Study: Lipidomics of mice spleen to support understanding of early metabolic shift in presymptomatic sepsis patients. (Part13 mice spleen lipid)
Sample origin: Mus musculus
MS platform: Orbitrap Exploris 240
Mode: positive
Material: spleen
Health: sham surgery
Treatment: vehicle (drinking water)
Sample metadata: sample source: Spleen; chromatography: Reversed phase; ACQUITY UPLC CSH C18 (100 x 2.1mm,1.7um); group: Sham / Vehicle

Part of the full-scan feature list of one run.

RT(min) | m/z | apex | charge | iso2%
1.16 | 349.295 | 1.7e6 | 1 | -
1.16 | 644.495 | 1.1e6 | 1 | 9
1.16 | 366.321 | 8.9e5 | 1 | -
1.16 | 482.324 | 4.2e5 | 1 | -
1.16 | 422.384 | 3.3e5 | 1 | -
1.16 | 338.378 | 2.9e5 | - | -
1.17 | 355.284 | 1.1e6 | - | -
1.17 | 418.353 | 5.4e5 | 1 | -
1.17 | 395.277 | 5.0e5 | 1 | -
1.17 | 295.188 | 3.1e5 | - | -
1.17 | 373.295 | 2.7e5 | - | -
1.17 | 394.353 | 2.6e5 | 1 | -
1.17 | 390.322 | 2.3e5 | - | -
1.18 | 546.356 | 2.4e6 | 1 | 5
1.18 | 438.343 | 1.5e6 | 1 | -
1.18 | 600.468 | 1.2e6 | 1 | 6
1.18 | 468.368 | 2.6e5 | 1 | -
1.18 | 590.426 | 2.5e5 | 1 | -
1.18 | 506.288 | 2.4e5 | - | -
1.19 | 305.269 | 6.2e5 | 1 | -
1.19 | 556.304 | 5.0e5 | 1 | -
1.20 | 556.442 | 1.2e6 | 1 | -
1.20 | 377.290 | 3.3e5 | - | -
1.20 | 394.316 | 3.1e5 | - | -
1.20 | 366.336 | 2.3e5 | - | -
1.21 | 386.399 | 7.9e5 | 1 | -
1.21 | 564.394 | 2.3e5 | - | -
1.22 | 512.416 | 1.2e6 | 1 | 7
1.22 | 326.378 | 2.6e5 | 1 | -
1.23 | 300.290 | 2.0e6 | 1 | -
1.23 | 450.358 | 4.2e5 | 1 | -
1.23 | 214.918 | 2.9e5 | - | -
1.23 | 790.589 | 2.7e5 | 1 | -
1.23 | 504.308 | 2.6e5 | - | -
1.23 | 521.118 | 2.2e5 | 1 | 37
1.24 | 415.073 | 4.1e5 | 1 | -
1.24 | 776.573 | 3.3e5 | 1 | -
1.24 | 528.309 | 2.5e5 | - | -
1.24 | 496.419 | 2.2e5 | 1 | -
1.25 | 468.389 | 1.1e6 | 1 | -
1.25 | 746.562 | 3.0e5 | 1 | -
1.27 | 732.547 | 5.3e5 | 1 | -
1.27 | 702.536 | 3.9e5 | 1 | -
1.28 | 616.050 | 3.6e5 | 3 | -
1.28 | 341.248 | 2.5e5 | 1 | -
1.29 | 284.331 | 1.9e6 | 1 | -
1.29 | 424.363 | 8.5e5 | 1 | -
1.29 | 548.386 | 8.5e5 | 1 | 6
1.29 | 688.521 | 6.7e5 | 1 | -
1.29 | 475.297 | 4.4e5 | 1 | 12
1.29 | 492.324 | 4.4e5 | 1 | -
1.29 | 923.572 | 2.7e5 | 2 | -
1.30 | 572.371 | 2.0e6 | 1 | 7
1.30 | 621.476 | 3.0e5 | 1 | -
1.31 | 644.495 | 1.1e6 | 1 | -
1.31 | 363.311 | 5.9e5 | 1 | -
1.31 | 658.510 | 4.8e5 | 1 | -
1.31 | 380.337 | 3.4e5 | - | -
1.32 | 614.484 | 4.9e5 | 1 | -
1.32 | 298.347 | 4.3e5 | - | -
1.33 | 523.359 | 2.4e6 | 1 | -
1.33 | 524.334 | 3.5e5 | 1 | -
1.33 | 473.320 | 3.4e5 | 1 | -
1.33 | 462.298 | 2.9e5 | - | -
1.33 | 447.099 | 2.2e5 | 1 | -
1.34 | 600.468 | 1.5e6 | 1 | 6
1.34 | 580.292 | 4.2e5 | 1 | -
1.34 | 634.291 | 4.2e5 | 1 | -
1.34 | 459.340 | 3.6e5 | 1 | -
1.34 | 534.296 | 2.5e5 | 1 | -
1.34 | 431.104 | 2.1e5 | 1 | -
1.35 | 518.322 | 1.2e6 | 1 | -
1.35 | 302.305 | 8.1e5 | 1 | -
1.35 | 570.458 | 5.6e5 | 1 | -
1.35 | 285.221 | 3.1e5 | 1 | -
1.35 | 380.316 | 2.3e5 | - | -
1.36 | 530.324 | 1.2e6 | 1 | -
1.36 | 317.247 | 1.2e6 | 1 | -
1.36 | 476.373 | 7.8e5 | 1 | -
1.36 | 357.240 | 5.5e5 | 1 | -
1.36 | 594.377 | 5.0e5 | 1 | -
1.36 | 286.310 | 3.9e5 | - | -
1.36 | 319.284 | 3.3e5 | - | -
1.38 | 556.442 | 1.8e6 | 1 | -
1.38 | 309.242 | 3.8e5 | 1 | -
1.39 | 526.431 | 6.3e5 | 1 | -
1.39 | 251.047 | 5.9e5 | - | -
1.39 | 431.068 | 4.7e5 | - | -
1.39 | 494.137 | 2.7e5 | - | -
1.40 | 512.416 | 2.2e6 | 1 | -
1.40 | 270.315 | 9.5e5 | - | -
1.41 | 454.293 | 2.5e6 | - | -
1.41 | 219.174 | 4.9e5 | - | -
1.41 | 402.358 | 4.0e5 | - | -
1.41 | 489.128 | 3.2e5 | - | -
1.42 | 494.173 | 2.5e6 | 1 | 21
1.42 | 207.033 | 2.2e6 | - | -
1.42 | 283.047 | 1.7e6 | - | -
1.42 | 375.095 | 1.5e6 | - | -
1.42 | 341.108 | 1.4e6 | - | -
1.42 | 322.077 | 1.3e6 | - | -
1.42 | 229.001 | 1.1e6 | - | -
1.42 | 528.392 | 1.1e6 | - | -
1.42 | 226.042 | 1.1e6 | - | -
1.42 | 227.040 | 9.9e5 | - | -
1.42 | 462.147 | 7.7e5 | - | -
1.42 | 552.196 | 7.3e5 | - | -
1.42 | 241.074 | 7.1e5 | - | -
1.42 | 227.450 | 6.0e5 | - | -
1.42 | 482.405 | 5.8e5 | - | -
1.42 | 252.017 | 3.0e5 | - | -
1.43 | 248.059 | 2.5e6 | - | -
1.43 | 468.390 | 2.4e6 | 1 | -
1.43 | 256.300 | 2.1e6 | - | -
1.43 | 449.115 | 1.9e6 | 1 | -
1.43 | 282.051 | 1.6e6 | - | -
1.43 | 283.030 | 9.8e5 | - | -
1.43 | 250.038 | 8.9e5 | - | -
1.43 | 506.173 | 6.8e5 | - | -
1.43 | 228.022 | 6.2e5 | - | -
1.43 | 590.348 | 6.2e5 | - | -
1.43 | 623.064 | 5.9e5 | - | -
1.43 | 489.107 | 5.1e5 | - | -
1.43 | 209.011 | 4.7e5 | - | -
1.43 | 267.036 | 3.2e5 | - | -
1.44 | 576.332 | 1.8e6 | 1 | -
1.44 | 203.086 | 1.5e6 | - | -
1.44 | 558.319 | 1.1e6 | 1 | -
1.44 | 524.361 | 5.7e5 | - | -
1.44 | 639.038 | 3.9e5 | - | -
1.46 | 240.096 | 3.2e5 | - | -
1.47 | 424.363 | 2.5e6 | 1 | -
1.47 | 487.352 | 1.2e6 | 1 | -
1.47 | 336.326 | 5.9e5 | 1 | -
1.47 | 407.337 | 5.2e5 | - | -
1.47 | 636.424 | 3.6e5 | - | -
1.48 | 526.314 | 4.6e5 | 1 | -
1.48 | 250.086 | 3.1e5 | - | -
1.48 | 214.918 | 2.7e5 | - | -
1.48 | 470.385 | 2.6e5 | - | -
1.48 | 508.303 | 2.5e5 | - | -
1.48 | 344.316 | 2.2e5 | - | -
1.49 | 480.309 | 1.9e6 | 1 | -
1.49 | 368.316 | 2.9e5 | 1 | -
1.49 | 377.326 | 2.5e5 | - | -
1.49 | 394.353 | 2.3e5 | - | -
1.51 | 363.311 | 1.6e6 | 1 | -
1.51 | 380.337 | 1.2e6 | 1 | -
1.51 | 368.352 | 6.1e5 | 1 | -
1.51 | 387.205 | 4.8e5 | 1 | -
1.51 | 686.574 | 4.7e5 | 1 | -
1.51 | 436.400 | 3.7e5 | 1 | -
1.51 | 464.358 | 3.2e5 | - | -
1.51 | 287.158 | 3.0e5 | - | -
1.51 | 286.311 | 2.7e5 | - | -
1.51 | 314.305 | 2.2e5 | - | -
1.52 | 523.097 | 1.2e6 | 1 | 32
1.52 | 548.371 | 1.1e6 | 1 | 7
1.52 | 352.321 | 1.0e6 | 1 | -
1.52 | 540.124 | 8.9e5 | 1 | 31
1.52 | 480.344 | 7.1e5 | 1 | -
1.52 | 324.290 | 4.1e5 | - | -
1.52 | 431.068 | 3.5e5 | 1 | 25
1.52 | 425.410 | 3.2e5 | 1 | -
1.52 | 408.368 | 2.9e5 | - | -
1.53 | 568.156 | 4.8e5 | 1 | 24
1.53 | 344.352 | 2.3e5 | - | -
1.55 | 319.284 | 1.2e6 | 1 | -
1.55 | 412.379 | 7.6e5 | 1 | -
1.55 | 336.311 | 3.5e5 | 1 | -
1.55 | 392.374 | 2.6e5 | 1 | -
1.56 | 414.358 | 5.4e5 | 1 | -
1.57 | 654.332 | 2.0e6 | 1 | 8
1.57 | 710.395 | 1.0e6 | 1 | 12
1.57 | 682.364 | 5.8e5 | 1 | -
1.57 | 637.305 | 5.7e5 | 1 | 7
1.57 | 373.081 | 3.4e5 | 1 | 20
1.57 | 333.300 | 2.9e5 | 1 | -
1.57 | 696.380 | 2.1e5 | 1 | -
1.58 | 482.361 | 4.7e5 | 1 | -
1.59 | 510.356 | 7.5e5 | 1 | -
1.62 | 438.298 | 1.7e6 | 1 | 3
1.66 | 508.376 | 7.1e5 | 1 | -
1.66 | 441.321 | 3.9e5 | 1 | -
1.67 | 532.421 | 4.5e5 | 1 | -
1.67 | 504.390 | 3.4e5 | 1 | -
1.67 | 481.314 | 2.8e5 | 1 | -
1.67 | 381.300 | 2.8e5 | 1 | -
1.67 | 476.358 | 2.3e5 | 1 | -
1.69 | 464.314 | 9.1e5 | 1 | 4
1.69 | 219.174 | 3.4e5 | - | -
1.71 | 568.156 | 2.7e5 | 1 | 34
1.72 | 505.087 | 4.7e5 | 1 | 30
1.72 | 523.097 | 4.4e5 | 1 | 33
1.72 | 540.124 | 4.3e5 | 1 | 27
1.72 | 488.410 | 3.6e5 | 1 | -
1.72 | 345.279 | 3.2e5 | 1 | -
1.72 | 429.089 | 2.2e5 | 1 | 23
1.73 | 650.439 | 5.2e5 | 1 | 11
1.73 | 344.316 | 2.3e5 | 1 | -
1.75 | 462.313 | 6.1e5 | 1 | -
1.75 | 434.282 | 3.0e5 | 1 | -
1.80 | 464.410 | 3.1e5 | 1 | -
1.81 | 369.200 | 1.3e6 | 1 | 4
1.82 | 354.337 | 7.3e5 | 1 | -
1.82 | 521.118 | 4.2e5 | 1 | 28
1.82 | 312.362 | 2.3e5 | 1 | -
1.82 | 427.426 | 2.2e5 | 1 | -
1.83 | 382.368 | 2.6e6 | 1 | 3
1.83 | 300.290 | 5.4e5 | 1 | -
1.85 | 930.636 | 2.7e5 | 1 | 15
1.86 | 672.526 | 2.8e5 | 1 | -
1.87 | 523.097 | 1.3e6 | 1 | 33
1.88 | 886.610 | 5.2e5 | 1 | 17
1.88 | 568.155 | 3.5e5 | 1 | 32
1.88 | 540.124 | 3.5e5 | 1 | 37
1.88 | 505.087 | 3.4e5 | - | -
1.88 | 540.160 | 3.1e5 | 1 | 32
1.89 | 282.905 | 2.6e5 | - | -
1.91 | 470.215 | 1.6e6 | 1 | 51
1.91 | 842.584 | 6.8e5 | 1 | 13
1.91 | 628.499 | 4.7e5 | 1 | -
1.91 | 430.275 | 3.1e5 | 1 | -
1.92 | 546.353 | 4.8e5 | 1 | -
1.92 | 450.379 | 3.2e5 | 1 | -
1.92 | 369.384 | 2.4e5 | 1 | -
1.92 | 608.323 | 2.2e5 | 1 | -
1.93 | 427.303 | 9.1e5 | 1 | -
1.93 | 387.311 | 6.1e5 | 1 | -
1.95 | 314.342 | 1.5e6 | 1 | -
1.95 | 354.337 | 1.1e6 | - | -
1.95 | 798.557 | 8.7e5 | 1 | -
1.95 | 584.473 | 5.0e5 | - | -
1.95 | 376.319 | 2.7e5 | - | -
1.96 | 369.200 | 1.2e6 | - | -
1.96 | 427.426 | 6.5e5 | 1 | -
1.96 | 370.332 | 3.0e5 | - | -
1.98 | 754.532 | 1.1e6 | - | -
1.98 | 550.387 | 9.3e5 | - | -
1.99 | 626.215 | 6.6e5 | - | -
2.00 | 503.107 | 1.7e6 | - | -
2.00 | 285.010 | 1.2e6 | - | -
2.00 | 267.000 | 1.2e6 | - | -
2.00 | 581.189 | 1.2e6 | - | -
2.00 | 429.089 | 1.1e6 | - | -
2.00 | 598.188 | 7.3e5 | - | -
2.01 | 248.059 | 1.8e6 | - | -
2.01 | 268.978 | 1.4e6 | - | -
2.01 | 227.450 | 1.3e6 | - | -
2.01 | 710.506 | 1.2e6 | - | -
2.01 | 504.109 | 1.2e6 | - | -
2.01 | 536.165 | 1.0e6 | - | -
2.01 | 372.130 | 9.2e5 | - | -
2.03 | 569.192 | 1.4e6 | - | -
2.03 | 570.190 | 1.2e6 | - | -
2.03 | 388.394 | 7.7e5 | - | -
2.04 | 610.239 | 7.4e5 | - | -
2.05 | 518.368 | 2.3e6 | - | -
2.05 | 574.431 | 1.5e6 | - | -
2.05 | 523.324 | 9.9e5 | - | -
2.05 | 546.400 | 7.7e5 | - | -
2.05 | 354.337 | 5.3e5 | - | -
2.06 | 415.237 | 7.5e5 | - | -
2.06 | 714.536 | 7.4e5 | - | -
2.06 | 666.479 | 7.1e5 | 1 | -
2.08 | 541.123 | 3.0e5 | - | -
2.08 | 270.316 | 2.4e5 | - | -
2.08 | 422.399 | 2.1e5 | - | -
2.09 | 523.097 | 6.6e5 | 1 | 26
2.09 | 540.123 | 4.8e5 | - | -
2.09 | 480.405 | 4.4e5 | - | -
2.09 | 568.157 | 3.1e5 | - | -
2.09 | 389.397 | 2.2e5 | - | -
2.10 | 452.395 | 4.4e5 | 1 | -
2.10 | 597.116 | 4.3e5 | - | -
2.10 | 622.453 | 2.3e5 | - | -
2.11 | 670.511 | 7.5e5 | 1 | 14
2.12 | 300.145 | 3.2e5 | - | -
2.13 | 714.605 | 2.1e6 | 1 | -
2.13 | 742.637 | 1.7e6 | - | -
2.13 | 728.625 | 4.5e5 | - | -
2.13 | 741.640 | 3.7e5 | - | -
2.15 | 483.226 | 6.6e5 | 1 | -
2.15 | 678.471 | 3.5e5 | 1 | -
2.15 | 709.540 | 2.6e5 | 1 | -
2.15 | 681.466 | 2.1e5 | 1 | -
2.16 | 425.222 | 3.5e5 | - | -
2.16 | 401.247 | 3.4e5 | - | -
2.16 | 669.548 | 3.0e5 | 1 | -
2.16 | 736.453 | 2.6e5 | - | -
2.16 | 875.473 | 2.5e5 | 1 | -
2.16 | 408.368 | 2.4e5 | - | -
2.17 | 331.284 | 1.8e6 | 1 | -
2.17 | 683.544 | 1.7e6 | 1 | -
2.17 | 735.485 | 1.7e6 | 1 | 40
2.17 | 685.520 | 1.5e6 | 1 | 8
2.17 | 762.504 | 1.4e6 | 1 | -
2.17 | 1037.772 | 1.2e6 | 1 | 20
2.17 | 680.535 | 1.0e6 | 2 | -
2.17 | 626.484 | 8.6e5 | 1 | -
2.17 | 797.475 | 8.1e5 | 1 | 17
2.17 | 729.536 | 7.3e5 | 1 | 35
2.17 | 685.030 | 6.6e5 | - | -
2.17 | 706.507 | 6.6e5 | - | -
2.17 | 371.240 | 5.5e5 | 1 | -
2.17 | 706.990 | 3.8e5 | - | -
2.17 | 729.488 | 3.7e5 | 1 | -
2.17 | 813.500 | 3.0e5 | 1 | -
2.17 | 1036.774 | 2.9e5 | - | -
2.17 | 342.337 | 2.7e5 | - | -
2.17 | 748.489 | 2.5e5 | 2 | -
2.17 | 853.660 | 2.4e5 | - | -
2.17 | 913.631 | 2.2e5 | 2 | -
2.17 | 515.162 | 2.2e5 | - | -
2.17 | 749.506 | 2.1e5 | 1 | -
2.18 | 313.274 | 2.4e6 | 1 | -
2.18 | 714.473 | 1.8e6 | 1 | 13
2.18 | 712.515 | 7.5e5 | - | -
2.18 | 399.259 | 6.2e5 | 1 | -
2.18 | 704.585 | 5.8e5 | 1 | 11
2.18 | 369.240 | 5.6e5 | - | -
2.18 | 769.472 | 5.3e5 | 1 | -
2.18 | 798.426 | 4.7e5 | 1 | -
2.18 | 432.227 | 3.9e5 | 1 | -
2.18 | 688.524 | 2.7e5 | - | -
2.18 | 350.256 | 2.4e5 | - | -
2.18 | 891.103 | 2.2e5 | 2 | -
2.19 | 447.100 | 6.6e5 | 1 | 30
2.19 | 555.262 | 6.4e5 | 1 | -
2.19 | 496.340 | 2.3e5 | - | -
2.20 | 499.189 | 4.5e5 | 1 | -
2.20 | 712.590 | 4.4e5 | - | -
2.20 | 651.536 | 2.9e5 | 1 | -
2.21 | 597.116 | 4.4e5 | - | -
2.21 | 690.475 | 3.3e5 | - | -
2.21 | 371.306 | 2.9e5 | 1 | -
2.22 | 714.605 | 1.4e6 | 1 | -
2.22 | 582.458 | 1.2e6 | 1 | -
2.22 | 221.175 | 1.0e6 | - | -
2.22 | 227.212 | 8.0e5 | 1 | -
2.22 | 614.143 | 7.8e5 | 1 | 45
2.22 | 362.303 | 5.5e5 | 1 | -
2.22 | 728.623 | 3.8e5 | - | -
2.22 | 713.611 | 3.0e5 | - | -
2.22 | 598.117 | 2.9e5 | 1 | -
2.22 | 406.293 | 2.7e5 | - | -
2.22 | 236.168 | 2.7e5 | - | -
2.22 | 727.599 | 2.3e5 | - | -
2.23 | 250.178 | 1.8e6 | 1 | -
2.23 | 424.282 | 1.6e6 | 1 | 9
2.23 | 211.169 | 1.3e6 | 1 | -
2.23 | 742.637 | 1.2e6 | 1 | 18
2.23 | 448.185 | 1.1e6 | 1 | 25
2.23 | 226.180 | 1.1e6 | 1 | -
2.23 | 209.154 | 9.6e5 | 1 | -
2.23 | 266.173 | 8.1e5 | 1 | -
2.23 | 210.185 | 7.9e5 | - | -
2.23 | 244.191 | 6.7e5 | - | -
2.23 | 505.087 | 4.9e5 | 1 | 32
2.23 | 741.640 | 3.8e5 | - | -
2.23 | 771.646 | 3.7e5 | - | -
2.23 | 375.096 | 3.6e5 | - | -
2.23 | 229.180 | 2.9e5 | - | -
2.23 | 271.227 | 2.7e5 | - | -
2.23 | 579.427 | 2.7e5 | 2 | -
2.23 | 208.170 | 2.6e5 | - | -
2.23 | 270.243 | 2.3e5 | - | -
2.23 | 222.183 | 2.3e5 | - | -
2.24 | 445.400 | 2.7e6 | 1 | 5
2.24 | 476.216 | 1.1e6 | 1 | 20
2.24 | 778.673 | 3.4e5 | 1 | -
2.27 | 690.141 | 1.2e6 | 1 | 48
2.27 | 718.172 | 4.1e5 | 1 | 41
2.27 | 568.442 | 2.3e5 | 1 | -
2.28 | 540.124 | 1.4e6 | 1 | 32
2.28 | 538.431 | 1.2e6 | 1 | -
2.28 | 523.097 | 1.1e6 | 1 | 32
2.28 | 568.156 | 4.3e5 | 1 | 32
2.28 | 282.905 | 2.5e5 | - | -
2.31 | 538.388 | 4.5e5 | 1 | -
2.31 | 510.392 | 2.1e5 | - | -
2.33 | 524.416 | 2.2e5 | 1 | -
2.34 | 494.405 | 8.3e5 | 1 | -
2.34 | 466.329 | 8.2e5 | 1 | -
2.34 | 874.484 | 3.3e5 | 1 | 44
2.34 | 725.278 | 3.1e5 | 1 | 35
2.35 | 519.139 | 1.1e6 | 1 | 32
2.35 | 424.415 | 1.0e6 | 1 | 5
2.35 | 463.131 | 5.1e5 | 1 | 27
2.35 | 480.157 | 4.4e5 | 1 | 21
2.35 | 547.083 | 3.2e5 | 1 | 27
2.35 | 623.064 | 2.4e5 | 1 | 33
2.36 | 704.193 | 5.1e5 | 1 | 49
2.39 | 466.426 | 5.2e5 | 1 | -
2.39 | 579.106 | 2.4e5 | 1 | 38
2.40 | 597.116 | 4.2e5 | 1 | 41
2.41 | 450.379 | 3.9e5 | 1 | -
2.41 | 214.918 | 2.3e5 | - | -
2.42 | 582.208 | 1.3e6 | 1 | 37
2.42 | 447.099 | 1.0e6 | 1 | 23
